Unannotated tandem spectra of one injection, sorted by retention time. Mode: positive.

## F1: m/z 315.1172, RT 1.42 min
149.0606(999)
150.0612(81)
162.9071(73)
203.0997(60)
208.9750(46)
213.0325(103)
216.0278(52)
225.1683(79)
247.0205(109)
250.9339(84)
263.9045(62)
267.0302(49)
287.0764(46)
290.0015(62)
309.0822(60)
309.1383(49)
313.2032(43)
315.1151(79)

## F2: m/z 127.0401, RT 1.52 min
84.0437(100)
84.9590(479)
102.9680(75)
109.0666(75)
112.9748(55)
127.0378(999)

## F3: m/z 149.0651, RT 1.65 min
88.0137(627)
89.9371(411)
99.0026(372)
105.0334(999)
108.9845(529)
116.9668(470)
120.0264(333)
130.0092(510)
146.0427(490)

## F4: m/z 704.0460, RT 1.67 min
258.1094(56)
312.9851(46)
329.9510(51)
339.2171(61)
342.9442(63)
343.3638(46)
415.9749(78)
479.2088(41)
486.8307(46)
494.8722(93)
507.8385(66)
512.8487(44)
518.0059(44)
532.9422(49)
540.1589(46)
573.9184(44)
579.9663(85)
593.0866(46)
602.0068(90)
603.0474(51)
605.5272(54)
622.0295(149)
635.7002(46)
644.0122(999)
644.1722(58)
645.0156(139)
648.6199(46)
659.7783(54)

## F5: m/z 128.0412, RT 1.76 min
105.0381(423)
109.0310(711)
114.9689(634)
128.0431(999)

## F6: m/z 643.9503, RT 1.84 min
194.9702(214)
289.0338(273)
308.9897(195)
326.8696(195)
336.9381(149)
337.1868(201)
337.2213(208)
384.8734(240)
389.0932(136)
394.9969(143)
433.2738(175)
452.4916(162)
473.7685(136)
477.9799(136)
523.0122(143)
543.1564(143)
544.6174(143)
556.8528(260)
566.6900(149)
579.4092(156)
583.0208(188)
602.0011(266)
615.4365(143)
631.0026(169)
640.0121(143)
641.0049(999)
641.5062(240)
641.6702(175)

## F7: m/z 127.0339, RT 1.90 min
80.0498(190)
84.9603(999)
85.9615(82)
96.9975(92)
99.0445(65)
102.9781(139)
108.0438(68)
120.9835(75)

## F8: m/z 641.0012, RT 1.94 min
187.0020(355)
188.9170(381)
241.1263(342)
247.1246(473)
291.9352(289)
339.2118(237)
342.1900(263)
350.8764(434)
353.9474(368)
356.9912(329)
392.8382(302)
457.3995(302)
497.2635(289)
518.0077(302)
520.5862(237)
533.9277(329)
561.1031(250)
562.0118(237)
562.9755(276)
569.7701(302)
582.0135(289)
588.6355(447)
600.1273(237)
600.9788(408)
602.0254(999)
608.0272(237)
638.6271(276)
640.9992(460)

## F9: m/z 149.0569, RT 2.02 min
88.0127(60)
105.0139(79)
105.0335(191)
119.0162(73)
121.0676(98)
122.0183(54)
124.9961(60)
132.0101(95)
140.0349(46)
149.0606(999)

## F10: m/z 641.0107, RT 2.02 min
149.0644(611)
204.9645(326)
208.9534(448)
212.9208(326)
220.0229(489)
263.0954(408)
270.0008(571)
270.9494(428)
282.9473(367)
294.1103(448)
310.9362(428)
359.0897(469)
360.8924(387)
384.4377(673)
399.8813(326)
411.8957(346)
481.3782(673)
484.9128(367)
486.9697(428)
511.2304(896)
525.4397(917)
540.0151(448)
543.0157(367)
554.6638(571)
560.9662(469)
602.0185(999)
622.0292(713)
637.9730(448)

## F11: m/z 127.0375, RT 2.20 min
80.0490(65)
84.9602(667)
88.0822(63)
99.0452(96)
102.9704(209)
108.0468(58)
109.0366(82)
112.9755(60)
120.9753(43)
127.0391(999)

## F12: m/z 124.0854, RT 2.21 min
84.9611(78)
102.9775(51)
113.9619(57)
124.0864(999)

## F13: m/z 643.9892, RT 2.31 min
192.9266(446)
246.9839(307)
287.9513(246)
289.9474(323)
319.3944(277)
332.9560(353)
347.4251(369)
362.9252(307)
368.9261(523)
394.8744(369)
395.9804(246)
440.1028(277)
447.0930(292)
469.1316(307)
474.0027(277)
477.9840(353)
494.9297(261)
520.0083(323)
537.0792(261)
553.1284(538)
565.0767(292)
570.9850(353)
582.0158(261)
601.0930(277)
602.0508(999)
641.0035(738)

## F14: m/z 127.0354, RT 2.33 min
84.9587(333)
108.0453(61)
127.0393(999)

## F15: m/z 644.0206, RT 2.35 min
89.0710(35)
153.1028(40)
247.0038(28)
290.9278(30)
295.1329(29)
304.2440(39)
309.9492(33)
328.8127(44)
331.9458(29)
337.0995(30)
342.1094(33)
342.9944(31)
357.9574(28)
368.9563(29)
370.0299(30)
395.9686(30)
415.9745(33)
425.8681(35)
428.3518(28)
444.8035(33)
447.8206(41)
507.8690(35)
537.9974(29)
574.9714(29)
584.0717(34)
602.0320(120)
641.0070(116)
644.0124(999)

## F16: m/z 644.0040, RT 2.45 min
179.0554(27)
199.9317(45)
210.9226(51)
291.1121(45)
297.9335(35)
337.1164(33)
348.4038(35)
349.1359(27)
350.2990(31)
367.8923(27)
396.3540(31)
430.0029(35)
461.9537(30)
466.9861(33)
476.6606(31)
495.3151(31)
522.9307(33)
529.7205(31)
554.0355(37)
555.8953(35)
563.6223(35)
571.6234(42)
602.0216(71)
614.5059(30)
640.8120(30)
640.9995(103)
641.5171(45)
644.0125(999)

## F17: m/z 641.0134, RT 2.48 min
162.0074(676)
232.9977(999)
238.0743(500)
304.1092(647)
319.9827(794)
339.9440(529)
340.9521(705)
357.2338(500)
358.9857(823)
373.9559(529)
375.8563(529)
410.4015(617)
436.9646(911)
437.9650(588)
476.8290(705)
482.0119(705)
488.3505(735)
507.5135(647)
522.8869(794)
526.8260(647)
529.9702(882)
532.9943(735)
562.0076(588)
573.0101(559)
596.0815(529)
600.2917(588)
602.0151(764)
637.0089(529)

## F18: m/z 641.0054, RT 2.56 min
86.0763(191)
224.0039(117)
255.9177(111)
272.8682(136)
314.9684(142)
330.8401(142)
370.9101(136)
374.8735(136)
418.0833(130)
431.7552(197)
435.0152(185)
443.8701(154)
489.9198(154)
518.0201(179)
519.4907(173)
526.6121(179)
542.9197(142)
557.8514(216)
557.9480(130)
579.9283(130)
580.4412(284)
581.9495(160)
582.0120(191)
602.0215(117)
620.8317(166)
622.0021(154)
634.8331(160)
641.0117(999)

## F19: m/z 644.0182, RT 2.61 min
238.9987(25)
248.9132(21)
286.9743(37)
293.1604(26)
386.8864(23)
436.7403(21)
452.9766(22)
455.9895(22)
475.9879(25)
479.9392(26)
494.9660(22)
495.3975(20)
509.0806(23)
516.8502(30)
517.9979(33)
518.8972(26)
554.6612(22)
561.0635(21)
569.0010(27)
581.9019(30)
598.4061(26)
602.0191(59)
603.0268(24)
622.0282(39)
624.8678(21)
641.0065(125)
641.5045(67)
644.0096(999)

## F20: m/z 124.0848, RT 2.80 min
79.0485(37)
96.0455(34)
115.9433(37)
121.0006(67)
124.0862(999)

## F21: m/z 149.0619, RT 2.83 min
90.8994(55)
105.0373(93)
122.0188(76)
130.0810(55)
131.0892(62)
132.0507(90)
144.9818(187)
149.0601(999)

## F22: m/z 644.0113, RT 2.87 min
177.0209(73)
187.1078(46)
226.0067(50)
280.9223(43)
291.0109(62)
295.9900(55)
318.9381(43)
338.1114(41)
342.9807(57)
346.9659(55)
365.9969(57)
366.1368(41)
414.9558(39)
465.5465(50)
484.9678(62)
493.9728(57)
508.9937(41)
530.4570(62)
536.9055(82)
582.0001(48)
597.8721(41)
602.0098(123)
606.1236(68)
622.0092(66)
624.5790(55)
628.1183(48)
631.9964(41)
644.0080(999)

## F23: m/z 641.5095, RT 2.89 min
206.9675(440)
213.0872(999)
250.9549(440)
286.9587(406)
296.8911(372)
298.0300(457)
324.7386(390)
337.2012(372)
359.9229(406)
367.3958(390)
369.0912(390)
373.9616(372)
401.4931(406)
406.8202(406)
411.1078(440)
443.0194(356)
472.7867(356)
483.8541(356)
519.4957(457)
536.7941(423)
555.9583(356)
573.9631(356)
584.0487(474)
601.4241(677)
601.9293(576)
602.0150(593)
623.9199(390)
637.0092(406)

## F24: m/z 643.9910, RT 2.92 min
209.9404(133)
307.9867(217)
326.0299(133)
329.0177(147)
349.1846(203)
369.9560(140)
390.0807(168)
393.9814(161)
412.8252(168)
413.2461(154)
415.9802(168)
426.2578(147)
432.9756(161)
439.1158(175)
450.9602(147)
461.0270(154)
472.8510(154)
502.9571(161)
509.8323(133)
526.9535(147)
538.8453(168)
540.5493(140)
562.0075(154)
587.8758(154)
602.0223(559)
622.0173(154)
641.0052(999)
641.4957(307)

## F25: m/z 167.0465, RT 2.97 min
84.9577(999)
85.0297(119)
102.9706(122)
125.0853(125)
125.9852(183)
143.9949(139)
149.0259(64)
149.0738(75)
151.0111(61)
154.0074(67)
161.8028(52)
161.9707(90)
162.0154(107)

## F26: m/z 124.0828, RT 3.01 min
113.9588(72)
119.0172(94)
119.0363(103)
124.0868(999)

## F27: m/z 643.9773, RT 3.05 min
214.9864(250)
229.0703(239)
235.0350(219)
245.0360(219)
275.0434(354)
314.8164(239)
332.0147(260)
338.0976(219)
341.2114(219)
362.9526(292)
369.9328(250)
410.4002(364)
436.7955(260)
440.8721(208)
455.9954(375)
474.9369(219)
501.1158(302)
519.9887(250)
537.1381(208)
538.0062(208)
582.5818(229)
596.1094(208)
602.0187(718)
603.0222(292)
640.3765(385)
640.9988(999)
641.5096(260)
641.9990(219)

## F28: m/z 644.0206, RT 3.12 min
145.9989(293)
170.0598(326)
209.0925(271)
224.9821(337)
241.9461(391)
252.9388(380)
291.1197(293)
332.9163(369)
375.3296(402)
377.0246(250)
380.9314(271)
388.8083(380)
415.2484(315)
431.0636(326)
464.9827(348)
480.4561(369)
531.9830(293)
570.9914(304)
586.1348(304)
600.9342(239)
602.0276(500)
613.9750(369)
618.0263(261)
634.0974(239)
641.0033(999)
641.3585(293)
641.5008(565)
642.3010(271)

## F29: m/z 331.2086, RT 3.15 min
105.0337(74)
106.0378(54)
110.1017(60)
141.0221(71)
149.0582(578)
150.0603(60)
165.0441(60)
166.0582(65)
175.9076(51)
210.1915(105)
227.0594(60)
231.1019(71)
245.0132(85)
249.0441(65)
255.9446(51)
257.1310(54)
262.9140(48)
267.8878(91)
282.9525(65)
311.1945(63)
313.1847(88)
319.0343(51)
329.1923(63)
331.2108(999)

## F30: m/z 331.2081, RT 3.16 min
84.0800(30)
106.0180(48)
111.0797(36)
123.9483(63)
149.0453(120)
149.0595(172)
149.1475(43)
150.0642(43)
166.8737(36)
169.1259(24)
176.9398(48)
197.0455(28)
242.0584(54)
246.0436(31)
258.9811(28)
263.0619(30)
264.0867(37)
264.9426(46)
287.9284(30)
295.0428(30)
296.2241(31)
298.1192(51)
305.0443(36)
308.8955(37)
323.7177(36)
329.1872(108)
331.2090(999)

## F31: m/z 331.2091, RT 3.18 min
105.0298(17)
127.0063(23)
145.0587(15)
148.8855(19)
149.0356(27)
149.0582(261)
150.0751(27)
151.1124(17)
153.0856(23)
165.0525(20)
175.0477(23)
198.9904(19)
219.0542(16)
233.1524(15)
264.0793(24)
275.0791(14)
281.0693(17)
288.1475(15)
293.1390(13)
294.9970(22)
297.0592(13)
313.0656(21)
328.8491(15)
329.1313(20)
329.1895(105)
331.2070(999)

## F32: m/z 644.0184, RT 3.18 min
86.0937(69)
154.9325(58)
274.9350(58)
310.1758(85)
385.1163(72)
400.4767(99)
401.9966(74)
414.7613(58)
426.9935(85)
467.1726(61)
472.7951(72)
488.9228(63)
498.4094(85)
501.0755(61)
503.1252(83)
509.9700(77)
517.0041(61)
523.6498(63)
529.2538(61)
539.0757(74)
557.5482(66)
601.8986(63)
621.9622(58)
625.8497(99)
639.6254(107)
641.0094(66)
641.4825(58)
644.0128(999)

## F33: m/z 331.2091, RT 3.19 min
83.0103(12)
85.1003(16)
99.0801(18)
105.0329(38)
118.8825(26)
124.0738(19)
149.0588(177)
150.0548(21)
155.9785(12)
181.1225(11)
192.1806(13)
194.0825(11)
195.1327(12)
220.9075(11)
225.1035(12)
245.8905(16)
246.9266(13)
260.9096(11)
263.0977(16)
289.0525(20)
294.8287(11)
295.1716(13)
313.1015(12)
316.1299(10)
316.6732(13)
329.1582(27)
329.1933(126)
331.2088(999)

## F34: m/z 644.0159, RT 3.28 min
168.0345(62)
178.9980(44)
185.0972(69)
186.9967(64)
255.0281(47)
295.0337(49)
337.9035(64)
352.4035(69)
386.8478(47)
404.2142(44)
484.2209(80)
498.0041(58)
498.1332(49)
498.9461(44)
511.7849(53)
517.2792(53)
566.7419(55)
568.1531(55)
577.7844(51)
582.0147(53)
599.5327(55)
602.0449(58)
602.4948(60)
604.2754(55)
622.0269(84)
641.0070(109)
641.4791(77)
644.0090(999)

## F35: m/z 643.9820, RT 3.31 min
131.0058(704)
190.1237(454)
265.9537(522)
274.9933(454)
331.9941(500)
339.1988(477)
362.8052(454)
399.1100(568)
401.8992(454)
415.1591(704)
429.9995(568)
434.9649(477)
444.8833(454)
449.1548(522)
456.1075(522)
458.0489(522)
493.4192(590)
511.0941(500)
540.0155(500)
542.1187(999)
543.6601(477)
555.8948(454)
600.8464(477)
602.0156(749)
628.0756(522)
632.9109(636)
641.0061(613)
641.9908(545)

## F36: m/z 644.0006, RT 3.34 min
195.1068(463)
229.1530(370)
229.9986(444)
243.9953(537)
276.9488(426)
307.9468(389)
318.3655(444)
349.8596(370)
355.7218(555)
379.0229(500)
394.9917(666)
413.2503(537)
423.1785(500)
424.9350(389)
462.9347(389)
492.9914(555)
494.5587(592)
496.9696(925)
507.1426(555)
569.9576(537)
573.5751(463)
582.0055(685)
602.0191(999)
617.9937(407)
622.0253(426)
625.2892(389)
641.0000(925)
641.2774(777)

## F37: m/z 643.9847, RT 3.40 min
182.0818(468)
195.0792(362)
207.9720(510)
248.9775(446)
272.9557(468)
311.9395(383)
315.2030(468)
318.0571(446)
351.2151(468)
356.9066(362)
373.9462(362)
399.0757(489)
411.4087(659)
418.1073(425)
443.0914(468)
457.9001(404)
463.0479(362)
466.8839(744)
481.0773(489)
497.0739(574)
506.3496(595)
513.8947(383)
521.0275(468)
527.9635(362)
528.0605(659)
558.5859(383)
561.8787(404)
602.0165(999)

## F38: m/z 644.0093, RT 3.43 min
80.9454(48)
84.0779(57)
142.9396(71)
195.0129(73)
231.0471(48)
250.9156(48)
257.0089(75)
260.1024(93)
270.9328(48)
275.0409(50)
330.9542(73)
337.0934(57)
347.0274(50)
356.0721(50)
360.9758(57)
400.8481(52)
406.8293(66)
416.9787(50)
424.8635(73)
426.3986(82)
473.0298(89)
483.0933(52)
559.9033(50)
568.1710(77)
582.0153(52)
641.0039(200)
641.4808(66)
644.0120(999)

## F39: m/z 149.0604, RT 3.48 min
99.0470(126)
102.9675(63)
105.0405(116)
128.0196(110)
132.0044(72)
135.9881(85)
138.0242(101)
149.0601(999)

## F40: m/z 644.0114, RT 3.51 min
166.1225(68)
211.9733(48)
221.0603(52)
248.8452(52)
252.9350(55)
310.0074(61)
322.0921(68)
333.9562(71)
354.8604(52)
387.9123(48)
388.1560(57)
413.9709(52)
435.9597(66)
456.8951(57)
459.2455(57)
476.9827(48)
510.0748(71)
517.0820(86)
518.8792(52)
542.0167(46)
542.9634(77)
555.9387(46)
560.9005(59)
563.1222(48)
567.2692(46)
622.0229(82)
641.0089(100)
644.0099(999)

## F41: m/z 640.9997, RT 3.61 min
95.0125(512)
133.0890(512)
135.0010(634)
165.0929(536)
182.9941(512)
195.0705(829)
227.0603(682)
227.9613(682)
257.1445(536)
285.9496(536)
369.0641(512)
403.7290(731)
417.0887(658)
424.3256(902)
424.9996(634)
444.9281(536)
445.4511(951)
565.9197(560)
573.4672(658)
579.3235(560)
579.3906(585)
582.0125(999)
596.9207(707)
598.9952(829)
602.0176(707)
605.3496(707)
633.6836(634)
637.3406(560)

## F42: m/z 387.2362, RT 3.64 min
116.9862(50)
123.0776(70)
140.1092(67)
191.9609(55)
214.9866(82)
221.1104(70)
222.8980(64)
246.0242(50)
265.0836(88)
265.8518(50)
282.8859(55)
282.9414(55)
283.0896(55)
293.1932(67)
301.0337(117)
303.9753(55)
316.0678(55)
328.1681(55)
332.0083(82)
348.9828(91)
356.0872(91)
367.1057(79)
371.2295(64)
383.9379(58)
385.1895(53)
385.2314(67)
385.2725(67)
387.2364(999)

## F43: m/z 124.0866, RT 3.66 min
123.0544(99)
123.0912(59)
123.1108(54)
124.0383(147)
124.0863(999)

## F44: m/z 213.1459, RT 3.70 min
82.0274(88)
97.9883(52)
126.0732(102)
143.9986(132)
147.9926(102)
154.9106(47)
155.1029(47)
167.0178(50)
167.9498(135)
182.0728(96)
183.0008(74)
191.9978(61)
213.1451(999)

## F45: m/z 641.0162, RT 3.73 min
83.0192(471)
86.0936(415)
109.0988(471)
144.9578(452)
155.0785(434)
179.0002(377)
188.0520(434)
221.0694(452)
288.0029(415)
296.0884(377)
299.9138(377)
309.8550(641)
310.9992(396)
325.0834(396)
344.0840(679)
362.9517(396)
401.0401(452)
405.8937(396)
479.4756(999)
487.5643(490)
505.4710(754)
519.9279(452)
560.0868(415)
591.9545(434)
597.3417(509)
598.9548(452)
622.0477(603)
637.3304(434)

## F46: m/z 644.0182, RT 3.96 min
139.9917(520)
166.9984(583)
216.1002(562)
273.9427(604)
293.0627(500)
296.8574(416)
306.8741(562)
307.1653(666)
318.9711(666)
325.0581(458)
336.8542(749)
358.9519(520)
407.8842(520)
413.4617(520)
421.2390(479)
464.1250(437)
477.8946(541)
482.9937(541)
518.0579(583)
518.7587(645)
596.8783(541)
599.2666(895)
602.0229(999)
617.9671(437)
622.0115(583)
626.3099(500)
640.6805(520)
641.0112(832)

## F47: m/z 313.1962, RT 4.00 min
101.0570(51)
105.0336(61)
127.0723(64)
148.8944(61)
149.0587(999)
168.0394(90)
177.1629(64)
178.0220(96)
221.9276(84)
223.0506(74)
227.0573(90)
232.9421(58)
235.0113(77)
237.1074(77)
237.1826(67)
270.2802(80)
272.8690(80)
273.1547(58)
288.9543(71)
293.9655(77)
306.9293(74)
309.9904(71)
313.1964(575)

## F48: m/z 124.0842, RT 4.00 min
83.0620(60)
105.0416(53)
119.0167(60)
124.0873(999)

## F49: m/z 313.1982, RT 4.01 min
88.0743(66)
105.0339(192)
149.0594(999)
160.9912(73)
168.0412(69)
193.9173(99)
210.9634(89)
227.9771(86)
234.1035(79)
237.0246(63)
246.0733(69)
250.1177(66)
250.9266(63)
256.9721(69)
265.2556(69)
268.1418(79)
270.2803(149)
270.8896(63)
271.1358(73)
271.1626(255)
272.1451(63)
273.0217(146)
290.1227(63)
299.2541(73)
300.1084(66)
303.3774(103)
311.6889(83)
313.2002(605)

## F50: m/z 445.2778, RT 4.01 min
99.0811(74)
117.0901(64)
125.0322(56)
143.9938(58)
148.0850(58)
158.9638(53)
169.0195(72)
176.0136(56)
183.0453(66)
193.8682(64)
264.9127(61)
311.9492(58)
338.3012(66)
339.2208(48)
339.2511(66)
340.1368(77)
358.9605(95)
375.1676(56)
395.4370(50)
420.8825(72)
427.0329(53)
428.1788(61)
433.0843(42)
445.2766(999)

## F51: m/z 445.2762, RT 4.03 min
114.9933(72)
149.0181(83)
157.9265(83)
168.0467(90)
182.8625(59)
183.0246(100)
194.9825(76)
242.8666(76)
300.8630(69)
318.1037(79)
323.0144(59)
323.2387(83)
341.9849(55)
344.8830(86)
356.9523(72)
357.1505(55)
366.3736(83)
374.8914(83)
400.0124(100)
406.0673(62)
423.0130(65)
425.2109(62)
443.2392(76)
443.3495(93)
445.2730(999)

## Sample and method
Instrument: impact
Method: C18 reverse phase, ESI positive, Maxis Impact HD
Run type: blank
Project: Malawi Legume Study
